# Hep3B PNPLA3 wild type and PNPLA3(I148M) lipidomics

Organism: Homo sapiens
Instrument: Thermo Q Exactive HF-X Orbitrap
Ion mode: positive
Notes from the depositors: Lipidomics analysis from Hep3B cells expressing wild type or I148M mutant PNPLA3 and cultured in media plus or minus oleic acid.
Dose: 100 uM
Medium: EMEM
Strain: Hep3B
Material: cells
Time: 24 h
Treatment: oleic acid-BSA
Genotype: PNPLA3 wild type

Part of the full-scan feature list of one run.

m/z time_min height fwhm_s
790.5800 11.56 1.6e6 11
822.5404 11.56 1.5e6 27
1572.1147 11.56 1.3e6 5
1432.0382 11.56 1.1e6 3
1523.0902 11.56 7.7e5 8
723.5104 11.57 4.7e6 8
1474.0841 11.57 3.8e6 17
731.6049 11.57 2.2e6 14
1458.0549 11.57 1.8e6 7
817.5931 11.57 1.4e6 9
816.5513 11.57 1.0e6 5
880.5904 11.59 3.1e6 7
863.5637 11.59 1.6e6 5
796.5242 11.59 1.3e6 19
538.5188 11.59 1.1e6 10
770.5697 11.60 6.7e6 12
778.2023 11.60 3.0e6 12
791.0443 11.60 3.0e6 14
797.5295 11.60 2.2e6 11
282.2789 11.60 1.7e6 12
779.1928 11.60 1.3e6 11
792.0606 11.60 1.2e6 26
726.7948 11.60 1.1e6 15
738.3818 11.60 8.8e5 20
1501.1015 11.62 4.7e6 12
1575.0671 11.62 1.1e6 7
1588.0899 11.62 1.0e6 4
775.5481 11.63 6.9e6 12
1624.0809 11.63 1.7e6 5
564.5347 11.63 1.5e6 8
1578.0714 11.63 1.4e6 6
828.6231 11.63 1.4e6 14
1559.1209 11.63 1.1e6 4
1464.0916 11.63 8.8e5 6
1554.0735 11.65 5.8e6 8
1527.1198 11.65 4.1e6 10
834.5270 11.65 3.0e6 11
846.6002 11.65 1.9e6 11
1504.0541 11.65 1.9e6 11
1531.0710 11.65 1.2e6 10
274.2739 11.65 9.1e5 22
688.5196 11.65 8.3e5 11
1484.0684 11.66 7.5e6 6
820.5843 11.66 6.9e6 10
764.5235 11.66 6.4e6 11
1502.1067 11.66 2.4e6 12
748.4879 11.66 1.6e6 8
736.6592 11.66 1.5e6 7
1596.1183 11.66 1.5e6 12
1600.0775 11.66 6.9e5 6
1580.0853 11.68 2.3e6 6
656.5242 11.68 1.6e6 7
737.6513 11.68 7.7e5 6
1462.0833 11.69 1.3e6 5
770.5083 11.70 8.0e5 4
1495.1466 11.72 2.6e6 9
665.5984 11.72 1.1e6 8
687.6303 11.72 9.2e5 14
728.5226 11.73 2.3e6 9
797.6507 11.73 1.3e6 13
1478.1156 11.73 1.2e6 11
864.5702 11.73 1.1e6 18
1487.1698 11.73 7.2e5 6
816.5753 11.75 3.9e6 6
1511.1767 11.75 3.2e6 11
653.5495 11.75 2.3e6 11
774.5432 11.76 6.2e6 9
804.5528 11.76 5.3e6 8
690.5426 11.76 2.0e6 11
726.2372 11.76 7.0e5 11
468.3898 11.76 6.4e5 4
1473.1590 11.78 1.8e6 6
1485.1593 11.78 1.8e6 11
313.2734 11.78 9.3e5 9
1479.1193 11.78 9.3e5 18
764.6001 11.78 6.5e5 4
1506.2214 11.79 7.0e6 9
759.6954 11.79 4.1e6 12
1512.1822 11.79 3.3e6 11
777.6016 11.79 2.7e6 13
615.5343 11.79 1.5e6 6
892.5897 11.79 1.4e6 6
1591.1640 11.79 8.8e5 7
1499.1757 11.81 5.6e6 10
1537.1925 11.81 5.0e6 11
791.5711 11.81 2.7e6 13
1504.1324 11.81 2.0e6 14
760.7103 11.81 1.7e6 11
1565.1464 11.81 1.2e6 11
1533.1604 11.81 1.1e6 9
302.7909 11.81 9.0e5 30
823.5434 11.81 7.9e5 10
751.5998 11.82 2.0e6 15
753.2391 11.82 1.2e6 7
856.5819 11.82 9.5e5 24
1492.1298 11.84 1.9e6 10
1469.1290 11.84 8.8e5 6
1593.1671 11.84 8.3e5 10
699.6045 11.84 8.0e5 6
826.5596 11.85 1.6e6 17
1561.1897 11.85 1.4e6 7
753.9888 11.85 1.1e6 11
1498.1658 11.85 7.2e5 6
214.3768 11.87 2.0e6 18
740.6430 11.87 2.0e6 13
779.1930 11.87 8.6e5 14
631.5560 11.87 6.2e5 4
1052.7091 11.88 4.6e6 7
1530.1499 11.88 2.7e6 12
830.5667 11.88 2.5e6 11
827.5613 11.88 1.4e6 16
520.5084 11.88 9.5e5 5
819.6090 11.89 2.2e6 14
1505.1335 11.89 1.2e6 14
1488.0995 11.89 1.1e6 14
538.5189 11.89 9.2e5 3
741.6356 11.89 8.9e5 11
881.5957 11.89 8.8e5 4
863.5626 11.89 6.3e5 4
743.6046 11.91 2.1e6 13
752.5713 11.91 2.0e6 16
860.6165 11.91 1.8e6 24
1557.1669 11.91 1.4e6 14
571.5503 11.91 1.2e6 3
1525.1937 11.91 1.0e6 14
1594.1791 11.91 9.8e5 8
1497.1526 11.91 8.0e5 7
1527.1169 11.92 1.2e6 19
852.5718 11.92 7.3e5 6
794.5942 11.94 3.8e6 10
818.6053 11.94 3.0e6 26
570.5469 11.94 1.9e6 8
828.6238 11.94 7.3e5 7
688.5204 11.94 6.6e5 10
341.3048 11.95 5.2e6 8
777.5628 11.95 2.7e6 10
1556.1633 11.95 1.8e6 10
1550.1183 11.95 1.6e6 11
1563.2047 11.95 1.5e6 10
710.5593 11.95 1.3e6 8
1554.1453 11.95 1.1e6 10
803.8967 11.95 7.2e5 14
724.5141 11.95 6.6e5 6
367.3204 11.97 6.0e6 9
807.6367 11.97 1.0e6 15
803.5793 11.98 3.6e6 8
1518.1422 11.98 1.4e6 12
932.6176 11.98 1.0e6 10
1525.0954 11.98 7.9e5 14
766.5714 12.00 5.2e6 16
1519.1483 12.00 2.4e6 13
1576.1311 12.00 1.9e6 10
1508.0687 12.00 1.5e6 7
778.5684 12.00 9.6e5 10
685.2033 12.00 7.8e5 24
748.5353 12.00 7.7e5 8
655.5641 12.00 6.3e5 8
625.5188 12.01 7.6e6 8
1512.0976 12.01 2.0e6 9
1551.1210 12.01 1.6e6 13
563.5035 12.01 1.4e6 9
1532.0644 12.02 2.7e6 7
818.5691 12.02 2.7e6 10
911.5627 12.02 1.6e6 8
1655.1110 12.02 1.3e6 4
810.6893 12.02 1.2e6 8
817.3877 12.02 8.5e5 8
1565.1297 12.02 8.0e5 15
653.5496 12.04 1.9e6 6
1578.1442 12.04 1.7e6 10
1560.0970 12.04 1.6e6 8
651.5344 12.04 1.4e6 12
1521.1562 12.04 1.4e6 19
1544.1583 12.04 7.7e5 10
1559.0859 12.04 7.3e5 6
1562.1080 12.04 6.8e5 11
788.5922 12.04 5.9e5 11
930.6060 12.05 2.8e6 6
1538.1095 12.05 2.4e6 11
913.5782 12.05 1.0e6 5
848.5555 12.05 8.2e5 22
1497.0693 12.05 5.9e5 5
627.5344 12.07 7.7e6 10
792.5898 12.07 5.9e6 19
1553.1305 12.07 1.3e6 13
822.6005 12.08 6.6e6 20
692.5585 12.08 4.4e6 21
833.5861 12.08 3.5e6 34
1558.0830 12.08 1.2e6 11
1561.1029 12.08 1.1e6 8
790.5354 12.10 4.6e6 9
589.5188 12.10 2.8e6 10
1498.0825 12.10 1.5e6 9
728.5197 12.10 5.7e5 9
724.5277 12.11 8.0e6 7
713.6555 12.11 2.7e6 10
810.5306 12.11 1.1e6 21
752.5207 12.11 1.0e6 9
716.5580 12.13 5.4e6 17
702.6511 12.13 1.2e6 26
